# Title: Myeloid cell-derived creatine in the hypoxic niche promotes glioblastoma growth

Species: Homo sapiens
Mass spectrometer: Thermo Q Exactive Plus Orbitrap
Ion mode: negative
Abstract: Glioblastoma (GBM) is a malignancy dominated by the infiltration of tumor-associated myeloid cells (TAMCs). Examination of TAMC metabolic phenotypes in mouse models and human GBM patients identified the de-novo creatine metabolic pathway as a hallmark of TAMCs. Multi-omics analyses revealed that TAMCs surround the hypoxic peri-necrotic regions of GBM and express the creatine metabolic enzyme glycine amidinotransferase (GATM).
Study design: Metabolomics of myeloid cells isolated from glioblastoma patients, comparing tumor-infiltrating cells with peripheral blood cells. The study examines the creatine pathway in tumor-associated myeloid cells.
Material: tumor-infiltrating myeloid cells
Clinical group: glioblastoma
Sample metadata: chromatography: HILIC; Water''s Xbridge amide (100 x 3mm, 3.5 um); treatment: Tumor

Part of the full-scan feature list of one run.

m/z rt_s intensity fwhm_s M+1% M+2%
481.3225 426 1.1e5 18 - -
385.4820 426 1.1e5 18 - -
130.0082 426 9.6e4 22 - -
128.0429 426 8.8e4 12 - -
597.4964 426 7.9e4 10 - -
352.9892 426 7.5e4 18 - -
159.0663 426 7.4e4 30 - -
543.4935 426 6.6e4 12 - -
698.0003 426 5.8e4 20 - -
677.0045 426 5.8e4 12 - -
152.0121 426 5.5e4 18 - -
147.0300 426 5.3e4 20 - -
188.0565 426 4.7e4 14 - -
197.0223 426 4.6e4 28 - -
166.0277 426 4.0e4 14 - -
180.0433 426 3.8e4 14 - -
187.0725 426 3.8e4 18 - -
171.0777 428 2.7e5 26 - -
115.0037 428 2.5e5 22 - -
160.0616 428 2.5e5 24 - -
145.0507 428 2.4e5 30 - -
131.0350 428 2.3e5 28 - -
82.9722 428 2.0e5 22 - -
132.0487 428 1.6e5 20 - -
129.0324 428 1.3e5 24 - -
133.0519 428 1.1e5 22 - -
108.0293 428 1.1e5 20 - -
100.0403 428 8.8e4 38 - -
194.0591 428 8.0e4 10 - -
169.0618 428 7.3e4 16 - -
215.0330 428 6.8e4 20 - -
110.9854 428 6.8e4 14 - -
192.0667 428 6.5e4 34 - -
163.0402 428 5.7e4 10 - -
184.0616 428 5.0e4 24 - -
170.0461 428 4.9e4 36 - -
132.0302 428 4.2e4 28 - -
211.0725 428 3.0e4 18 - -
102.0196 430 2.5e5 28 - -
156.0667 430 1.6e5 28 - -
